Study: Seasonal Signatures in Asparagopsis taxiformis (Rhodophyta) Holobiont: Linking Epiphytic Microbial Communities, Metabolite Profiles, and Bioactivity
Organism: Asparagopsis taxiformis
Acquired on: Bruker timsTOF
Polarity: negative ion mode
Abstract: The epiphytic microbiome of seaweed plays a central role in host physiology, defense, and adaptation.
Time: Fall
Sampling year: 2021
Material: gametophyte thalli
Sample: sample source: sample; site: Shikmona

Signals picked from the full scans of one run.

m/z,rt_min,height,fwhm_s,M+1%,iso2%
282.7357,5.20,1.4e3,17,-,-
222.8180,5.20,1.2e3,15,-,-
346.7368,5.20,1.1e3,12,-,-
286.7336,5.22,3.6e3,34,-,-
474.6050,5.22,1.9e3,27,-,-
179.8445,5.22,1.9e3,65,-,-
292.7469,5.22,1.8e3,31,-,-
220.8313,5.22,1.6e3,140,-,-
160.9218,5.22,1.4e3,17,-,-
312.7552,5.25,2.7e3,32,-,-
616.5275,5.25,2.6e3,27,-,-
261.0598,5.25,1.7e3,25,-,-
288.7372,5.25,1.5e3,9,-,-
306.7613,5.28,3.2e3,29,-,-
624.5195,5.28,2.4e3,31,-,-
760.3668,5.28,2.2e3,28,-,-
386.6870,5.28,1.2e3,14,-,-
606.5116,5.30,3.4e3,30,-,-
490.5962,5.30,3.1e3,6,-,-
103.0037,5.30,3.1e3,41,-,-
598.5169,5.30,3.0e3,27,-,-
496.5904,5.30,2.4e3,6,-,-
768.3593,5.30,2.1e3,28,-,-
468.6121,5.33,2.3e3,32,-,-
241.0751,5.33,1.9e3,28,-,-
450.7046,5.33,1.6e3,31,-,-
238.7536,5.33,1.4e3,30,-,-
898.2639,5.36,3.4e3,10,-,-
221.0672,5.36,2.8e3,30,-,-
458.6279,5.36,2.6e3,8,-,-
608.5230,5.36,2.4e3,48,-,-
414.6383,5.36,2.3e3,8,-,-
610.5217,5.36,2.0e3,43,-,-
240.7521,5.36,1.6e3,22,-,-
290.7489,5.36,1.6e3,25,-,-
504.6760,5.36,1.5e3,10,-,-
428.6988,5.36,1.5e3,16,-,-
452.7027,5.36,1.3e3,14,-,-
892.2707,5.39,3.5e3,8,-,-
608.4828,5.39,3.2e3,10,-,-
414.6824,5.39,2.2e3,33,-,-
512.6844,5.42,3.4e3,9,-,-
468.6575,5.42,3.1e3,8,-,-
472.6534,5.42,2.9e3,8,-,-
422.6725,5.42,2.8e3,34,-,-
500.1244,5.44,2.1e3,6,-,-
262.8215,5.46,1.2e3,18,-,-
395.0839,5.48,3.2e3,6,-,-
397.0818,5.48,2.8e3,5,-,-
482.6733,5.48,2.6e3,6,-,-
220.1467,5.48,2.4e3,5,-,-
436.6891,5.48,2.0e3,46,-,-
653.0312,5.48,1.2e3,7,-,-
315.1581,5.50,2.7e3,5,-,-
224.8759,5.50,1.6e3,113,-,-
396.7128,5.60,2.2e3,6,-,-
398.7103,5.60,2.2e3,9,-,-
246.8260,5.65,2.0e3,7,-,-
162.9197,5.65,1.2e3,6,-,-
244.8278,5.66,3.3e3,12,-,-
444.6580,5.66,2.6e3,7,-,-
242.8300,5.66,2.1e3,15,-,-
582.6460,5.66,1.5e3,12,-,-
584.6439,5.66,1.5e3,6,-,-
290.8475,5.66,1.4e3,20,-,-
440.6624,5.68,3.0e3,8,-,-
345.2104,5.68,1.4e3,7,-,-
510.6048,5.68,1.2e3,4,-,-
327.2002,5.70,2.5e3,17,-,-
632.5902,5.70,1.2e3,10,-,-
623.6018,5.74,1.7e3,15,-,-
347.2260,5.74,1.3e3,8,-,-
160.9221,5.74,1.1e3,11,-,-
452.7463,5.76,1.5e3,4,-,-
164.8993,5.76,1.5e3,37,-,-
622.6001,5.76,1.4e3,13,-,-
362.7917,5.77,1.5e3,4,-,-
364.7900,5.79,2.7e3,8,-,-
366.7874,5.79,2.2e3,8,-,-
292.8457,5.79,1.5e3,15,-,-
640.6122,5.81,1.7e3,18,-,-
182.9888,5.81,1.2e3,11,-,-
161.1004,5.83,1.6e3,24,-,-
412.7350,5.84,2.6e3,5,-,-
406.7412,5.84,2.1e3,5,-,-
210.8876,5.84,1.3e3,17,-,-
162.9012,5.86,1.4e3,32,-,-
560.7037,5.88,3.3e3,10,56,-
298.2474,5.91,1.9e3,13,-,-
210.8876,5.91,1.3e3,17,-,-
171.1030,5.93,2.1e3,4,-,-
285.2073,5.93,1.9e3,9,-,-
374.7101,5.95,1.3e3,32,-,-
402.8883,5.97,2.6e3,5,-,-
182.9891,5.97,1.2e3,6,-,-
345.2471,6.02,2.7e3,25,-,-
624.0228,6.02,2.7e3,6,-,-
626.0221,6.02,2.5e3,6,-,-
608.6034,6.04,2.5e3,8,59,-
614.5980,6.04,2.4e3,10,-,-
383.2238,6.06,1.3e3,8,-,-
494.7378,6.12,1.9e3,5,-,-
211.1703,6.14,3.4e3,5,-,-
282.9567,6.18,2.2e3,10,-,-
280.9588,6.18,1.6e3,5,-,-
639.0146,6.20,1.7e3,12,-,-
334.7251,6.20,1.1e3,10,-,-
301.2386,6.23,2.0e3,8,-,-
462.8526,6.25,3.5e3,7,-,-
459.8583,6.25,2.1e3,5,-,-
241.2175,6.25,1.9e3,27,-,-
372.1177,6.27,3.3e3,5,-,-
375.2574,6.27,1.7e3,8,-,-
330.8412,6.27,1.3e3,9,-,-
528.7444,6.31,3.6e3,7,-,-
622.4995,6.31,3.4e3,8,-,-
522.7508,6.31,3.3e3,7,-,-
523.7528,6.31,3.0e3,7,-,-
249.1501,6.31,2.5e3,6,-,-
626.4948,6.33,2.8e3,5,-,-
628.4930,6.33,1.3e3,5,-,-
239.0599,6.35,2.4e3,6,-,-
400.8684,6.40,2.2e3,79,-,-
351.2180,6.40,2.1e3,5,-,-
224.8757,6.41,1.4e3,9,-,-
204.9134,6.43,1.9e3,84,-,-
334.8964,6.45,3.5e3,84,-,-
796.8330,6.45,1.3e3,6,-,-
328.7642,6.47,1.8e3,4,-,-
144.9649,6.52,2.0e3,32,-,-
226.8737,6.52,1.6e3,5,-,-
271.2281,6.54,2.5e3,12,-,-
162.9015,6.54,1.3e3,13,-,-
185.1550,6.57,3.1e3,5,-,-
162.9602,6.57,1.7e3,87,-,-
224.8758,6.57,1.4e3,17,-,-
290.8477,6.57,1.3e3,20,-,-
684.4375,6.59,3.2e3,8,-,-
682.4397,6.59,3.1e3,8,-,-
465.0915,6.65,3.6e3,7,-,-
467.0897,6.65,3.5e3,7,-,-
294.9040,6.65,3.1e3,86,-,-
513.0778,6.65,2.8e3,7,-,-
440.6806,6.67,3.6e3,9,-,-
892.2885,6.67,2.0e3,7,-,-
348.7554,6.70,3.6e3,6,-,-
444.6768,6.70,3.5e3,6,-,-
506.5922,6.70,3.3e3,6,-,-
312.9143,6.70,2.2e3,84,-,-
632.5063,6.73,2.7e3,21,-,-
634.5040,6.73,2.5e3,21,-,-
636.5017,6.73,1.4e3,9,-,-
630.5085,6.75,1.5e3,6,-,-
166.8983,6.75,1.3e3,5,-,-
188.9057,6.77,3.5e3,10,-,-
430.7596,6.77,3.4e3,7,-,-
432.7571,6.79,3.2e3,7,-,-
256.9097,6.79,2.6e3,7,-,-
556.6740,6.81,1.7e3,6,-,-
455.0412,6.84,1.5e3,5,-,-
413.1106,6.86,3.3e3,6,-,-
411.1123,6.86,3.2e3,7,-,-
453.0443,6.86,2.9e3,6,-,-
339.1977,6.86,2.5e3,8,-,-
296.8422,6.86,2.3e3,7,-,-
479.0821,6.86,1.5e3,5,-,-
359.1864,6.88,1.8e3,5,-,-
223.1341,6.88,1.7e3,5,-,-
290.7665,6.90,2.3e3,42,-,-
296.7602,6.90,2.3e3,51,-,-
312.8228,6.90,1.5e3,32,-,-
758.4019,6.94,2.9e3,7,-,-
760.4002,6.94,2.9e3,7,-,-
119.0350,6.94,2.2e3,11,-,-
210.8877,6.94,1.6e3,8,-,-
365.2339,6.94,1.5e3,8,-,-
166.8976,6.94,1.4e3,8,-,-
756.4039,6.94,1.4e3,5,-,-
712.4148,6.96,1.5e3,5,-,-
530.8965,6.98,3.0e3,7,-,-
500.5806,6.98,2.7e3,6,-,-
506.5745,6.98,2.6e3,5,-,-
668.4243,6.98,2.0e3,5,-,-
164.8993,6.98,2.0e3,45,-,-
424.7357,6.98,2.0e3,6,-,-
422.7382,6.98,1.7e3,5,-,-
162.9014,6.98,1.5e3,23,-,-
734.9547,7.00,1.6e3,10,-,-
274.1818,7.02,2.5e3,10,-,-
329.2700,7.02,2.4e3,11,-,-
732.9547,7.02,1.7e3,11,-,-
210.8401,7.04,2.1e3,44,-,-
514.6332,7.04,1.8e3,13,-,-
184.8632,7.04,1.3e3,11,-,-
812.8671,7.08,1.6e3,8,-,-
140.9194,7.10,3.5e3,9,-,-
421.6623,7.10,2.4e3,50,-,-
142.9173,7.12,3.6e3,9,-,-
423.6607,7.12,1.9e3,13,-,-
694.4388,7.14,2.9e3,6,-,-
252.7518,7.14,1.7e3,9,-,-
489.1898,7.14,1.6e3,33,-,-
224.8760,7.14,1.6e3,9,-,-
487.1919,7.14,1.5e3,22,-,-
226.8744,7.16,1.3e3,9,-,-
512.6352,7.18,1.8e3,19,-,-
250.7535,7.18,1.5e3,8,-,-
235.1343,7.21,2.2e3,4,-,-
352.7507,7.23,1.7e3,8,-,-
460.9793,7.25,2.7e3,5,-,-
299.2594,7.32,2.2e3,20,-,-
243.8441,7.34,2.8e3,11,-,-
244.8283,7.34,2.5e3,33,-,-
383.2439,7.34,1.9e3,10,-,-
220.8302,7.34,1.7e3,6,-,-
241.8466,7.34,1.6e3,6,-,-
210.8874,7.34,1.5e3,31,-,-
312.8231,7.34,1.4e3,12,-,-
541.3573,7.36,2.3e3,4,-,-
670.9575,7.36,2.0e3,10,-,-
752.8802,7.36,1.9e3,5,-,-
858.8373,7.36,1.8e3,14,-,-
668.9596,7.36,1.8e3,12,-,-
856.8367,7.36,1.4e3,12,-,-
245.8422,7.36,1.4e3,5,-,-
796.8702,7.36,1.4e3,5,-,-
748.8835,7.37,2.2e3,6,-,-
400.8682,7.37,1.5e3,38,-,-
485.2830,7.41,2.3e3,4,-,-
491.3381,7.43,2.3e3,4,-,-
485.1555,7.43,1.9e3,11,-,-
294.9041,7.44,3.1e3,51,-,-
421.1022,7.44,2.9e3,7,-,-
417.3377,7.44,2.6e3,7,-,-
423.1001,7.44,2.5e3,4,-,-
379.1928,7.44,2.3e3,7,-,-
435.3115,7.46,1.7e3,4,-,-
333.2210,7.48,2.0e3,7,-,-
792.8549,7.48,1.4e3,9,-,-
653.3014,7.50,3.1e3,4,-,-
204.9134,7.50,2.2e3,52,-,-
449.3274,7.52,2.6e3,4,-,-
828.7760,7.52,1.8e3,9,-,-
826.7770,7.52,1.7e3,10,-,-
312.9146,7.54,2.3e3,50,-,-
904.8225,7.54,1.4e3,7,-,-
244.9060,7.54,1.1e3,14,-,-
282.8256,7.55,2.9e3,8,-,-
278.8302,7.57,3.3e3,8,-,-
794.8539,7.57,2.9e3,12,-,-
440.6627,7.57,1.9e3,8,-,-
796.8564,7.57,1.8e3,9,-,-
716.9447,7.57,1.8e3,7,-,-
369.3012,7.61,3.3e3,9,-,-
419.1514,7.61,1.2e3,8,-,-
439.1437,7.63,3.4e3,8,-,-
138.8752,7.63,3.3e3,132,-,-
441.1421,7.63,3.1e3,8,-,-
367.2288,7.63,2.8e3,9,-,-
437.1258,7.63,2.1e3,4,-,-
505.1169,7.63,1.6e3,7,-,-
507.1138,7.63,1.6e3,4,-,-
114.9341,7.63,1.3e3,8,-,-
407.2222,7.63,1.3e3,6,-,-
117.9287,7.65,2.9e3,47,-,-
136.8776,7.65,2.8e3,120,-,-
435.1278,7.65,1.6e3,6,-,-
172.9108,7.65,1.3e3,10,-,-
393.2645,7.67,3.0e3,11,-,-
874.7642,7.67,1.6e3,9,-,-
140.9784,7.69,2.2e3,176,-,-
371.3172,7.71,2.7e3,10,-,-
419.3531,7.74,3.0e3,5,-,-
425.2583,7.76,2.6e3,4,-,-
503.0667,7.76,2.0e3,9,-,-
162.9603,7.76,1.7e3,45,-,-
536.9866,7.78,1.5e3,4,-,-
534.9887,7.78,1.4e3,4,-,-
505.0646,7.78,1.3e3,4,-,-
263.1656,7.82,3.3e3,6,-,-
469.2848,7.82,1.9e3,22,-,-
447.1379,7.83,2.2e3,8,-,-
299.2597,7.83,2.2e3,6,-,-
487.1937,7.85,1.7e3,15,-,-
380.7151,7.85,1.1e3,7,-,-
389.2198,7.87,2.9e3,6,-,-
794.9575,7.87,2.8e3,9,-,-
794.8413,7.87,1.6e3,7,-,-
286.8915,7.90,1.3e3,22,-,-
532.7469,7.91,1.5e3,15,-,-
246.8985,7.93,2.0e3,69,-,-
162.8415,7.93,1.5e3,6,-,-
144.9754,7.95,2.7e3,9,-,-
100.9869,7.99,2.4e3,219,-,-
295.1890,8.03,1.7e3,6,-,-
226.8351,8.03,1.5e3,19,-,-
105.0194,8.03,1.5e3,8,-,-
840.8240,8.07,2.7e3,7,-,-
419.1514,8.07,2.3e3,13,-,-
353.2337,8.07,2.2e3,6,-,-
351.2034,8.07,2.0e3,10,-,-
383.1752,8.07,1.8e3,22,-,-
221.1547,8.07,1.7e3,24,-,-
403.2887,8.07,1.6e3,6,-,-
676.2684,8.07,1.4e3,6,-,-
184.8637,8.09,3.4e3,49,-,-
703.5971,8.09,2.5e3,8,-,-
367.1631,8.09,1.9e3,30,-,-
475.3874,8.09,1.5e3,5,-,-
834.8420,8.12,1.7e3,5,-,-
794.8711,8.13,3.4e3,10,-,-
832.8454,8.13,2.7e3,7,-,-
327.2911,8.13,2.3e3,14,-,-
134.9733,8.15,2.0e3,85,-,-
433.6861,8.17,3.5e3,5,-,-
250.7536,8.17,1.1e3,11,-,-
752.9199,8.24,3.2e3,10,-,-
345.2470,8.24,2.5e3,5,-,-
714.9461,8.24,2.5e3,9,-,-
210.8876,8.24,1.9e3,39,-,-
842.8598,8.24,1.3e3,6,-,-
719.0005,8.24,1.1e3,7,-,-
311.2592,8.26,2.7e3,10,-,-
844.8555,8.26,1.3e3,5,-,-
716.9433,8.29,2.3e3,9,-,-
750.9222,8.29,2.2e3,9,-,-
430.2492,8.31,1.4e3,42,-,-
405.2871,8.36,1.8e3,24,-,-
221.0672,8.36,1.4e3,9,-,-
325.2751,8.36,1.2e3,9,-,-
443.1418,8.38,2.8e3,38,-,-
766.9372,8.40,2.2e3,6,-,-
794.8560,8.40,1.9e3,10,-,-
373.2780,8.40,1.7e3,14,-,-
252.7516,8.40,1.3e3,9,-,-
411.0543,8.41,3.3e3,5,-,-
387.7390,8.41,3.1e3,6,-,-
437.0326,8.41,2.1e3,5,-,-
832.8300,8.41,2.0e3,13,-,-
796.8562,8.41,1.8e3,12,-,-
830.8314,8.41,1.7e3,14,-,-
762.9325,8.43,3.4e3,10,-,-
238.7539,8.43,3.2e3,7,-,-
240.7521,8.43,2.9e3,8,-,-
415.0497,8.43,2.9e3,5,-,-
449.0281,8.43,2.5e3,5,-,-
471.0104,8.43,2.1e3,5,-,-
635.2809,8.43,1.9e3,5,-,-
451.0261,8.43,1.8e3,5,-,-
800.9055,8.43,1.7e3,8,-,-
250.7537,8.43,1.2e3,10,-,-
511.3281,8.46,1.5e3,14,-,-
419.1508,8.48,1.3e3,10,-,-
343.2675,8.53,3.1e3,190,-,-
327.1792,8.55,1.5e3,27,-,-
525.3430,8.57,2.9e3,29,-,-
210.8875,8.59,1.5e3,9,-,-
523.2153,8.59,1.2e3,6,-,-
842.8395,8.61,2.6e3,9,-,-
271.2282,8.61,2.4e3,82,-,-
878.8165,8.63,2.4e3,7,-,-
325.2745,8.63,1.5e3,9,-,-
730.8729,8.65,3.6e3,7,-,-
860.7825,8.65,3.2e3,7,-,-
734.8687,8.65,3.1e3,5,-,-
814.7955,8.65,2.1e3,5,-,-
172.9579,8.70,2.2e3,93,-,-
252.7515,8.72,1.5e3,22,-,-
466.2261,8.72,1.2e3,12,-,-
365.2185,8.74,2.5e3,37,-,-
784.9453,8.74,1.5e3,7,-,-
250.7533,8.74,1.4e3,17,-,-
334.3116,8.77,3.4e3,8,-,-
481.3324,8.80,3.5e3,6,-,-
522.3816,8.80,1.9e3,10,-,-
465.2238,8.82,3.2e3,65,-,-
116.9725,8.82,2.1e3,89,-,-
489.2684,8.82,2.0e3,70,-,-
368.3165,8.82,1.9e3,8,-,-
403.2882,8.82,1.8e3,66,-,-
672.2925,8.85,2.9e3,26,-,-
476.2754,8.85,1.7e3,31,-,-
105.0194,8.87,3.5e3,8,-,-
423.2611,8.90,2.3e3,7,-,-
517.2896,8.90,1.5e3,14,-,-
496.2808,8.90,1.3e3,13,-,-
411.2573,8.96,3.4e3,104,-,-
315.1887,8.96,2.1e3,7,-,-
176.9494,8.96,1.8e3,108,-,-
353.2149,8.96,1.6e3,8,-,-
178.9451,8.96,1.6e3,27,-,-
525.2107,8.98,3.1e3,122,-,-
154.9474,8.98,2.2e3,107,-,-
355.3211,8.98,2.1e3,10,-,-
640.3026,8.98,1.8e3,37,-,-
521.2195,9.01,2.2e3,56,-,-
425.1852,9.01,1.9e3,43,-,-
297.2436,9.04,2.0e3,130,-,-
688.3144,9.04,1.4e3,18,-,-
527.2060,9.06,2.1e3,80,-,-
